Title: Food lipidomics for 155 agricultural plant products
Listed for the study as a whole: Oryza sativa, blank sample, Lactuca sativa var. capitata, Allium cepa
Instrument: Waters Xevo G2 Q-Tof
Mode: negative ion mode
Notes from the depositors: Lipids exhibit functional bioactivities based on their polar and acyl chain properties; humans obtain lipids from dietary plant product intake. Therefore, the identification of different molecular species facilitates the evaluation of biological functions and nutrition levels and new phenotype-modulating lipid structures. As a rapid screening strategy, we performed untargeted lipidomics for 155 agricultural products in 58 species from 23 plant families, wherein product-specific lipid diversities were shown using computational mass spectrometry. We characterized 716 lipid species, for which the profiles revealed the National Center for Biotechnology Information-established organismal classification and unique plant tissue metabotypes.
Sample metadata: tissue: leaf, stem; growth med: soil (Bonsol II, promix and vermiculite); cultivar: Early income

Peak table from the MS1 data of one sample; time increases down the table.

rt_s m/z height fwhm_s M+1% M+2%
530 134.038 1.6e2 2 - -
530 694.460 3.6e2 2 - -
531 157.929 2.4e2 1 - -
531 320.718 3.7e2 3 - -
531 691.441 3.6e2 2 - -
531 142.884 2.6e2 3 - -
532 938.530 3.5e2 5 - -
532 137.037 1.9e2 2 - -
532 673.470 3.4e2 5 - -
532 937.540 3.1e2 6 - -
533 144.885 2.5e2 3 - -
533 791.426 3.5e2 2 - -
534 127.052 2.0e2 1 - -
534 134.034 3.7e2 3 - -
534 753.412 1.8e2 1 - -
534 669.450 6.0e2 4 - -
534 150.066 2.4e2 2 - -
534 144.880 2.3e2 5 - -
535 139.009 2.3e2 3 - -
535 938.548 2.2e2 1 - -
535 320.719 2.2e2 1 - -
536 182.839 5.4e2 1 - -
536 939.534 2.7e2 2 - -
536 734.458 2.8e2 2 - -
536 756.429 2.5e2 2 - -
536 144.883 1.7e2 2 - -
536 696.471 6.4e2 18 - -
536 672.474 6.2e2 8 - -
536 195.812 3.1e2 1 - -
536 146.968 2.3e2 2 - -
536 139.003 2.0e2 1 - -
537 691.442 1.9e2 4 - -
537 111.024 1.7e2 1 - -
537 224.898 2.2e2 1 - -
537 176.085 1.9e2 2 - -
537 322.715 4.5e2 3 - -
537 106.041 4.1e2 2 - -
537 793.426 2.0e2 2 - -
538 951.504 1.7e2 2 - -
538 197.809 4.1e2 2 - -
538 763.456 2.8e2 2 - -
538 937.537 4.2e2 1 - -
538 674.474 2.7e2 1 - -
539 123.056 2.7e2 5 - -
539 699.493 1.7e2 3 - -
539 100.932 1.6e2 2 - -
539 144.883 2.2e2 1 - -
540 754.435 2.7e2 1 - -
540 758.457 2.2e2 2 - -
541 197.804 4.0e2 1 - -
541 199.809 2.5e2 2 - -
541 673.467 3.1e2 2 - -
541 110.038 4.1e2 1 - -
541 953.512 2.4e2 2 - -
541 817.416 1.6e2 3 - -
542 197.810 2.8e2 3 - -
542 791.417 1.6e2 2 - -
542 670.452 3.3e2 1 - -
542 125.037 2.5e2 2 - -
542 734.462 2.3e2 5 - -
542 694.457 6.0e2 4 - -
542 669.459 5.0e2 2 - -
542 699.498 2.3e2 2 - -
542 195.816 2.0e2 2 - -
543 199.804 2.1e2 1 - -
543 146.963 2.1e2 1 - -
543 937.545 1.9e2 2 - -
543 756.455 2.4e2 2 - -
543 195.811 2.8e2 2 - -
543 112.998 1.8e2 2 - -
543 939.537 1.8e2 5 - -
543 120.055 1.6e2 4 - -
544 670.441 2.3e2 1 - -
544 952.536 2.4e2 1 - -
544 322.715 2.3e2 4 - -
544 758.473 1.6e2 4 - -
544 113.005 1.6e2 2 - -
544 142.881 2.8e2 4 - -
544 216.912 1.8e2 1 - -
544 187.941 3.8e2 1 - -
544 793.430 2.8e2 1 - -
545 136.050 3.4e2 1 - -
545 139.012 3.2e2 1 - -
545 694.458 4.8e2 2 - -
545 221.843 1.8e2 2 - -
545 199.808 1.6e2 2 - -
545 144.883 2.4e2 3 - -
545 951.514 2.1e2 1 - -
545 673.485 1.8e2 2 - -
545 763.461 1.6e2 3 - -
546 672.462 6.2e2 2 - -
546 219.845 1.8e2 5 - -
546 672.468 7.0e2 18 - -
546 142.887 2.0e2 2 - -
546 670.460 5.1e2 1 - -
547 770.424 2.9e2 2 - -
547 692.431 2.3e2 4 - -
547 158.976 2.4e2 2 - -
547 100.927 1.8e2 1 - -
547 694.448 5.8e2 3 - -
548 669.457 5.6e2 4 - -
548 729.428 1.8e2 2 - -
548 938.512 1.7e2 2 - -
549 698.485 2.8e2 2 - -
549 780.443 2.0e2 3 - -
549 672.481 4.6e2 2 - -
549 144.882 3.7e2 4 - -
549 142.881 2.8e2 3 - -
549 779.429 2.1e2 1 - -
549 769.428 3.0e2 2 - -
549 791.404 2.3e2 3 - -
549 734.460 2.6e2 2 - -
549 123.056 2.1e2 2 - -
549 793.438 2.1e2 3 - -
550 937.548 2.7e2 3 - -
550 974.795 4.0e2 1 - -
550 197.804 3.1e2 2 - -
550 758.478 2.0e2 1 - -
550 121.036 1.6e2 2 - -
550 754.426 2.0e2 2 - -
550 735.454 1.8e2 1 - -
550 829.705 4.9e2 1 - -
550 697.474 4.2e2 2 - -
550 320.718 2.5e2 3 - -
551 144.878 2.9e2 2 - -
551 757.450 2.2e2 3 - -
551 182.830 1.7e2 1 - -
551 127.052 1.6e2 3 - -
551 197.810 1.7e2 2 - -
552 699.486 2.7e2 2 - -
552 866.691 2.0e2 2 - -
552 698.476 1.6e2 1 - -
552 670.451 4.2e2 1 - -
552 791.410 3.3e2 3 - -
552 830.720 3.3e2 2 - -
553 187.941 2.6e2 2 - -
553 755.440 1.8e2 2 - -
553 830.706 4.6e2 2 - -
553 197.808 3.5e2 3 - -
553 976.826 3.1e2 2 - -
553 485.280 2.6e2 2 - -
553 322.711 5.3e2 1 - -
553 793.442 2.6e2 2 - -
553 953.504 1.6e2 1 - -
554 829.706 7.1e2 4 - -
554 699.497 4.8e2 2 - -
554 144.882 3.8e2 3 - -
554 937.538 4.4e2 2 - -
554 865.685 2.5e2 3 - -
554 148.049 3.5e2 2 - -
554 124.054 2.0e2 3 - -
554 146.881 1.6e2 2 - -
555 830.714 3.8e2 1 - -
555 976.808 3.0e2 2 57 -
555 199.806 2.8e2 3 - -
555 106.041 2.6e2 2 - -
555 145.050 1.8e2 3 - -
555 142.883 2.6e2 4 - -
555 134.036 1.7e2 4 - -
556 197.809 3.5e2 2 - -
556 729.432 1.6e2 2 - -
557 322.715 3.1e2 5 - -
557 182.839 2.6e2 2 - -
557 320.719 2.5e2 2 - -
557 739.447 2.1e2 4 - -
557 976.813 2.9e2 1 - -
558 673.481 3.9e2 4 - -
558 697.490 4.0e2 2 - -
558 691.436 2.7e2 1 - -
558 645.660 1.6e2 3 55 -
559 219.846 2.6e2 2 - -
559 106.040 2.2e2 1 - -
559 127.053 1.7e2 3 - -
559 756.434 3.0e2 5 - -
559 691.425 3.7e2 4 - -
559 670.461 2.8e2 4 - -
560 791.409 1.9e2 1 - -
560 146.965 2.0e2 1 - -
560 938.521 1.9e2 2 - -
560 144.884 3.6e2 2 - -
561 697.477 5.1e2 3 - -
561 123.055 3.0e2 2 - -
561 139.009 1.7e2 2 - -
561 146.969 1.8e2 1 - -
561 698.473 1.8e2 2 - -
562 778.428 2.5e2 1 - -
562 670.451 3.2e2 2 - -
562 759.466 2.0e2 1 - -
562 673.467 2.8e2 1 - -
562 137.008 2.1e2 2 - -
562 121.029 2.0e2 2 - -
562 793.441 2.0e2 2 - -
563 187.944 1.7e2 2 - -
563 123.055 2.6e2 2 - -
563 219.839 1.8e2 2 - -
563 938.548 3.0e2 3 - -
563 144.882 2.5e2 3 - -
563 758.457 1.9e2 2 - -
563 756.445 2.7e2 3 - -
564 974.814 3.0e2 3 - -
564 753.416 4.4e2 2 - -
564 691.440 3.4e2 3 - -
564 127.054 1.9e2 2 - -
564 134.037 3.5e2 2 - -
564 698.493 3.2e2 2 - -
564 951.517 1.6e2 2 - -
564 187.939 1.8e2 5 - -
565 937.535 4.6e2 1 78 -
565 322.717 2.2e2 2 - -
565 939.559 1.6e2 2 - -
565 673.480 2.6e2 6 - -
565 146.967 1.9e2 4 - -
566 697.469 4.4e2 4 - -
566 694.447 4.4e2 3 - -
566 124.051 1.9e2 1 - -
566 485.290 1.8e2 4 - -
566 697.483 5.6e2 4 - -
566 144.882 3.4e2 2 - -
566 195.811 2.2e2 3 - -
566 729.417 3.0e2 3 - -
567 734.462 2.8e2 2 - -
567 756.456 3.3e2 1 - -
567 150.067 2.0e2 2 - -
567 755.417 1.6e2 1 - -
567 938.555 1.6e2 1 - -
568 769.431 1.6e2 2 - -
568 937.535 2.9e2 3 - -
568 791.389 1.8e2 3 - -
569 124.049 3.4e2 1 - -
569 485.279 1.9e2 1 - -
569 199.807 1.7e2 3 - -
569 142.884 2.3e2 2 - -
569 670.453 2.9e2 2 - -
569 951.512 2.8e2 1 - -
569 120.059 2.0e2 3 - -
569 226.892 1.7e2 1 - -
570 106.038 2.0e2 2 - -
570 181.936 2.2e2 2 - -
570 148.053 1.9e2 5 - -
571 691.436 3.0e2 2 - -
571 197.807 2.9e2 2 - -
571 819.523 2.2e2 1 - -
571 157.931 1.9e2 3 - -
572 669.450 5.2e2 1 - -
572 144.879 2.2e2 2 - -
572 138.018 2.0e2 2 - -
573 670.455 6.2e2 2 - -
573 758.466 1.6e2 3 - -
573 673.484 3.7e2 2 - -
573 137.005 2.6e2 2 - -
573 698.489 2.4e2 3 - -
574 142.881 2.0e2 4 - -
574 219.852 1.9e2 2 - -
574 106.044 3.1e2 3 - -
574 691.424 2.6e2 2 - -
574 134.030 2.5e2 3 - -
575 791.403 2.3e2 2 - -
575 148.050 1.6e2 4 - -
575 951.542 1.8e2 3 - -
575 937.534 3.7e2 3 43 37
575 123.056 2.4e2 3 - -
575 324.720 1.7e2 4 - -
576 793.434 2.3e2 2 - -
576 146.964 2.4e2 1 - -
576 734.461 2.3e2 3 - -
577 694.452 5.3e2 2 - -
577 756.438 3.5e2 3 - -
577 729.414 2.3e2 3 38 -
577 769.420 1.9e2 2 - -
578 195.807 4.0e2 2 - -
578 106.040 3.3e2 2 - -
578 288.758 1.9e2 2 - -
578 757.446 1.7e2 1 - -
578 672.469 6.8e2 15 - -
578 1532.034 3.6e2 2 - -
579 320.713 4.2e2 1 - -
579 673.462 1.9e2 2 - -
579 758.461 1.6e2 5 - -
580 146.965 2.7e2 2 - -
580 734.465 2.6e2 1 - -
580 100.934 1.6e2 1 - -
580 697.470 4.5e2 10 - -
580 197.806 2.0e2 2 - -
580 134.035 1.9e2 3 - -
580 1532.088 1.6e2 2 - -
580 195.812 1.6e2 2 - -
580 1004.840 2.5e2 2 - -
580 673.483 2.2e2 3 - -
581 1534.108 2.0e2 2 - -
581 1005.858 1.6e2 2 - -
581 939.543 1.9e2 4 - -
582 694.457 4.8e2 1 - -
582 756.428 2.3e2 2 - -
582 144.881 4.3e2 2 - -
582 136.049 4.0e2 1 - -
582 157.930 2.0e2 1 - -
583 938.521 2.7e2 1 - -
583 199.809 2.6e2 3 - -
583 142.881 2.5e2 1 - -
583 691.442 6.2e2 1 - -
583 697.480 5.6e2 3 - -
583 320.719 3.3e2 3 - -
583 124.052 3.2e2 2 - -
583 322.717 2.9e2 2 - -
583 195.811 2.7e2 2 - -
583 694.449 4.2e2 4 - -
583 764.457 1.8e2 2 - -
583 769.430 2.6e2 3 - -
583 674.487 2.3e2 2 - -
583 952.528 2.2e2 2 65 -
583 195.817 2.1e2 3 - -
584 197.807 2.9e2 1 - -
584 113.003 2.7e2 1 - -
584 182.835 1.9e2 3 - -
584 137.035 1.8e2 4 - -
584 698.479 1.6e2 1 - -
584 691.432 1.8e2 2 - -
585 791.417 3.1e2 2 - -
585 758.450 3.1e2 2 - -
585 938.539 4.9e2 2 - -
585 699.488 2.0e2 4 - -
585 672.473 6.3e2 2 - -
585 729.439 1.6e2 3 - -
586 109.046 4.7e2 1 - -
586 322.717 2.3e2 2 - -
586 951.511 1.8e2 6 - -
586 937.535 3.9e2 6 - -
586 231.933 2.4e2 2 - -
586 692.439 2.2e2 2 - -
587 127.052 2.5e2 3 - -
587 939.524 3.7e2 2 - -
587 146.882 2.7e2 1 - -
587 182.838 1.6e2 3 - -
587 187.945 1.6e2 1 - -
587 672.467 5.9e2 3 - -
587 123.057 3.0e2 3 - -
587 938.551 2.7e2 1 - -
588 696.480 6.9e2 2 - -
588 735.470 2.9e2 1 - -
588 691.441 2.8e2 3 - -
589 694.460 4.0e2 3 - -
589 144.883 2.9e2 3 - -
589 952.515 1.8e2 2 77 -
589 756.441 3.3e2 6 - -
590 195.809 2.2e2 4 - -
590 226.892 1.6e2 3 - -
590 780.459 3.8e2 1 - -
590 673.483 3.5e2 2 - -
590 938.541 3.4e2 4 - -
590 793.437 2.6e2 2 - -
590 699.504 2.1e2 2 - -
590 123.054 1.7e2 3 - -
591 670.465 1.8e2 2 - -
591 673.681 1.8e2 3 - -
591 485.287 1.6e2 2 - -
591 144.879 5.9e2 1 - -
591 697.476 3.6e2 1 - -
592 694.451 5.3e2 2 - -
592 124.053 2.2e2 2 - -
592 127.053 2.8e2 2 - -
592 142.883 2.7e2 5 - -
592 691.438 2.2e2 2 - -
592 673.474 2.9e2 1 - -
592 951.501 2.5e2 1 - -
592 144.882 2.5e2 3 - -
592 100.931 2.4e2 2 - -
592 791.430 2.3e2 3 - -
593 734.457 2.7e2 3 57 -
593 324.714 2.3e2 2 - -
593 672.466 7.1e2 7 - -
593 696.472 5.4e2 4 - -
593 106.043 2.5e2 4 - -
594 939.549 1.6e2 1 - -
594 125.035 2.4e2 1 - -
594 144.879 4.2e2 2 - -
594 139.011 2.0e2 3 - -
594 953.518 1.7e2 2 - -
595 219.848 2.7e2 1 - -
595 756.455 2.4e2 3 - -
595 123.053 2.3e2 2 - -
597 699.492 2.3e2 2 - -
597 670.445 1.9e2 5 - -
597 136.054 1.7e2 2 - -
597 694.447 4.2e2 4 - -
597 195.810 1.7e2 3 - -
598 937.537 3.4e2 5 - -
598 691.441 2.6e2 5 - -
598 318.719 1.6e2 3 - -
598 793.428 2.2e2 3 - -
598 128.034 1.8e2 2 - -
598 127.049 2.2e2 5 - -
599 106.039 2.2e2 3 - -
599 187.940 1.6e2 4 - -
599 938.531 2.1e2 2 - -
599 669.466 3.9e2 2 - -
599 673.480 2.9e2 3 - -
599 320.721 2.0e2 2 - -
600 485.286 2.1e2 3 - -
600 697.468 3.7e2 1 - -
600 197.806 2.3e2 2 - -
